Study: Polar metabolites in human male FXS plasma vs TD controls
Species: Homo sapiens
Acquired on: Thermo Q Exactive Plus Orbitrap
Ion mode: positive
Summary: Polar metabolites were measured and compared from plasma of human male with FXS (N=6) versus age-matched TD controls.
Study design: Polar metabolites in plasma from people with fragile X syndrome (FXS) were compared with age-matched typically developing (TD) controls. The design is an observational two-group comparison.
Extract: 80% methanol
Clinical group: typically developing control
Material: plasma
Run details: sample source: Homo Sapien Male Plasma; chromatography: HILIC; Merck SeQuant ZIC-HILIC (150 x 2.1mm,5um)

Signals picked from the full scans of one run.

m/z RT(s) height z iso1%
107.061 767 7.2e4 - -
114.078 767 5.5e4 - -
187.144 767 4.8e4 - -
129.055 768 5.6e4 - -
161.165 768 5.3e4 - -
74.099 768 5.0e4 - -
179.990 768 5.0e4 - -
127.087 770 4.9e5 - -
959.437 770 9.1e4 - -
105.106 770 7.8e4 - -
118.091 770 6.7e4 - -
156.138 770 4.6e4 - -
140.126 770 4.0e4 - -
126.103 771 3.0e5 - -
212.139 771 6.2e4 - -
118.065 773 7.3e4 - -
96.958 773 4.2e4 - -
140.107 774 5.4e4 - -
156.991 774 4.3e4 - -
966.494 776 1.7e5 - -
657.234 776 6.1e4 - -
155.154 777 7.9e4 - -
194.129 777 6.3e4 - -
238.114 779 7.1e4 - -
141.121 779 4.8e4 - -
124.041 780 1.4e5 - -
959.492 780 1.2e5 - -
219.082 780 1.2e5 - -
915.784 780 9.4e4 - -
966.384 780 8.1e4 - -
111.044 780 8.0e4 - -
131.081 780 5.1e4 - -
176.116 781 5.0e5 - -
130.097 781 4.9e5 - -
158.092 781 3.7e5 - -
966.440 781 8.8e4 - -
131.129 781 7.0e4 - -
180.135 781 6.7e4 - -
183.113 781 5.9e4 - -
161.096 781 5.8e4 - -
114.078 781 4.8e4 - -
168.113 781 4.7e4 - -
292.186 783 1.5e5 - -
157.108 783 7.6e4 - -
254.092 783 7.0e4 - -
197.101 784 3.2e5 - -
219.109 784 3.1e5 - -
146.165 784 2.5e5 - -
175.111 784 2.1e5 - -
169.133 784 4.9e4 - -
133.079 784 4.5e4 - -
966.662 786 1.1e5 - -
179.090 786 4.7e4 - -
175.125 787 1.8e5 - -
386.206 787 1.1e5 - -
119.085 787 9.0e4 - -
175.129 787 8.4e4 - -
143.118 789 4.5e4 - -
126.102 790 2.5e5 - -
189.160 790 5.3e4 - -
239.160 790 5.1e4 - -
230.140 790 4.7e4 - -
150.112 790 4.5e4 - -
358.218 790 4.5e4 - -
118.091 792 7.0e4 - -
123.092 792 5.6e4 - -
127.087 793 5.0e5 - -
274.092 793 4.9e4 - -
178.134 793 4.3e4 - -
225.144 794 5.5e4 - -
177.102 794 5.2e4 - -
211.107 794 4.9e4 - -
214.099 794 4.1e4 - -
229.166 796 1.0e5 - -
119.085 796 7.8e4 - -
188.139 796 5.0e4 - -
105.045 796 4.4e4 - -
182.092 796 3.8e4 - -
250.176 797 6.5e4 - -
113.090 797 6.2e4 - -
230.149 797 5.7e4 - -
160.076 797 5.3e4 - -
126.102 799 3.1e5 - -
79.042 799 6.3e4 - -
127.039 799 5.3e4 - -
278.903 799 4.7e4 - -
119.040 799 4.7e4 - -
187.144 799 4.6e4 - -
316.189 800 6.2e4 - -
101.060 800 4.0e4 - -
122.096 800 3.7e4 - -
127.050 802 4.4e4 - -
172.133 802 4.2e4 - -
197.008 802 4.0e4 - -
142.105 803 5.3e4 - -
169.133 803 3.9e4 - -
180.102 803 3.8e4 - -
192.138 805 4.7e4 - -
230.140 805 4.0e4 - -
200.058 805 3.7e4 - -
